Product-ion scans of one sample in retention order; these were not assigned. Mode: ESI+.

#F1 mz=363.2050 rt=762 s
121.065 22
135.081 4
147.081 100
148.084 11
151.112 4
177.128 4
187.112 4
267.175 4
285.185 6
317.211 5

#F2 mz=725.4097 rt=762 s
317.211 5
345.207 69
346.210 14
363.217 100
364.222 22

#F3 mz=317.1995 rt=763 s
93.070 8
105.070 5
119.086 17
121.066 18
135.080 6
145.103 5
147.082 100
148.086 11
159.118 9
161.095 9

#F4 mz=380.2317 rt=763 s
121.065 26
135.081 7
147.081 100
148.085 9
177.128 7
285.185 10
317.210 33
318.211 5
345.209 14
363.223 7

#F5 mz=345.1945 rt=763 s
119.088 6
121.065 24
121.099 3
123.117 4
135.081 4
147.081 100
148.084 11
151.111 4
159.117 4
187.114 4

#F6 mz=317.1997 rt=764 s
91.055 5
119.087 10
121.066 22
145.063 4
147.081 100
148.084 11
157.102 4
159.119 6
161.097 8
187.113 5

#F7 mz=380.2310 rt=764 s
121.065 19
135.080 7
147.081 100
148.086 13
177.129 9
285.190 12
317.212 29
318.214 7
345.205 14
363.217 7

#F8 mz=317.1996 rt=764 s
119.086 12
121.066 24
135.082 4
145.101 4
147.081 100
148.085 10
159.119 5
161.097 6
175.115 5
187.115 4

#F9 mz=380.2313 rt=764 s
121.065 24
147.081 100
148.085 10
183.138 8
209.153 8
267.176 8
285.186 15
317.211 28
345.204 11
363.220 9

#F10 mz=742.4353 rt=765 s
345.207 21
346.207 4
363.216 100
364.220 22

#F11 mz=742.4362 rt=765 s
345.206 19
346.208 3
363.217 100
364.220 20

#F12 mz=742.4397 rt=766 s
345.207 20
346.207 5
363.217 100
364.220 22
365.225 3

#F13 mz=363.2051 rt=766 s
121.065 22
135.081 4
147.081 100
148.085 11
151.112 4
177.128 4
187.111 4
267.174 4
285.185 6
317.213 5

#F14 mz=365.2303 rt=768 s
121.065 22
122.068 4
135.080 3
147.081 100
148.085 23
159.117 4
177.128 4
285.187 5
287.201 4
317.212 3

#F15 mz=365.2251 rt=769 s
121.066 26
147.081 100
148.084 22
159.117 5
161.096 6
189.129 5
269.190 6
287.201 11
301.217 6
317.209 6

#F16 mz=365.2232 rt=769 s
121.066 18
145.100 8
147.081 100
148.085 18
161.096 9
177.130 7
259.206 8
269.190 15
287.199 20
301.216 12

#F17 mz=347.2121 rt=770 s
95.086 37
109.105 25
119.085 22
121.066 32
133.101 17
145.104 21
147.080 100
148.083 29
159.119 23
269.192 16

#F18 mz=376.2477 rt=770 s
209.127 50
218.127 8
275.180 9
292.201 74
293.189 67
294.192 14
302.187 100
303.188 23
358.248 22
359.253 10

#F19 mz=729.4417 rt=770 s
287.203 14
301.217 19
302.220 4
319.229 21
320.229 5
333.206 7
347.222 69
348.227 18
365.233 100
366.235 21

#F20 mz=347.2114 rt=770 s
81.069 26
107.085 27
109.104 37
119.087 31
145.100 43
147.079 100
159.116 26
161.095 31
213.162 28
269.191 33

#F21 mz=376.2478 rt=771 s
209.130 45
218.128 7
218.164 6
275.177 11
292.204 62
293.189 73
294.189 12
302.185 100
303.186 21
358.247 16

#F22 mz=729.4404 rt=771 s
287.200 12
301.216 20
302.221 4
319.228 25
320.232 5
333.207 7
347.221 75
348.226 15
365.233 100
366.236 22

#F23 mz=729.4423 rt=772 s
287.201 11
301.217 18
302.222 4
319.227 26
320.231 4
333.207 6
347.223 67
348.226 14
365.234 100
366.235 21

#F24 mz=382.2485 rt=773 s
145.102 22
147.082 15
161.097 13
259.209 25
269.190 25
287.201 100
288.200 18
301.216 63
302.219 14
319.233 14

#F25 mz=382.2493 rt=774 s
145.103 21
147.082 16
161.100 15
241.198 19
259.204 30
269.198 31
287.199 100
301.218 89
319.227 26
320.232 16

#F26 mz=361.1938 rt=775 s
105.071 5
121.065 23
147.081 100
148.085 7
151.111 6
159.117 10
267.173 7
285.188 9
299.205 5
317.212 8

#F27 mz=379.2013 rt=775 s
121.064 14
147.081 26
273.187 18
287.198 23
287.234 17
301.210 18
303.185 17
329.182 17
345.209 12
377.264 100

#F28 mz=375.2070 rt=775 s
141.053 11
209.129 57
275.173 14
292.203 82
293.187 72
294.189 14
302.185 100
303.189 18
311.227 9
358.252 16

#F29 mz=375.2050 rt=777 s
133.101 15
141.056 19
165.091 15
209.129 47
233.115 18
292.204 77
293.188 62
302.186 100
303.184 27
358.246 19

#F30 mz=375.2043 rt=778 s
133.108 21
141.048 17
209.129 50
233.123 42
292.201 70
293.186 100
302.190 74
303.188 31
311.206 16
358.247 24

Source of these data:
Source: Eremophila pungens
Instrument: micrOTOF-Q II
Preparation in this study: Leaf material extracted (weight normalised), 50% acetonitrile extract, LC-MS/MS on micrOTOF-Q II, used for feature-based molecular networking.
Sample: setting: eremean; phylogenetic clade: h12; material: leaf extract
Dataset: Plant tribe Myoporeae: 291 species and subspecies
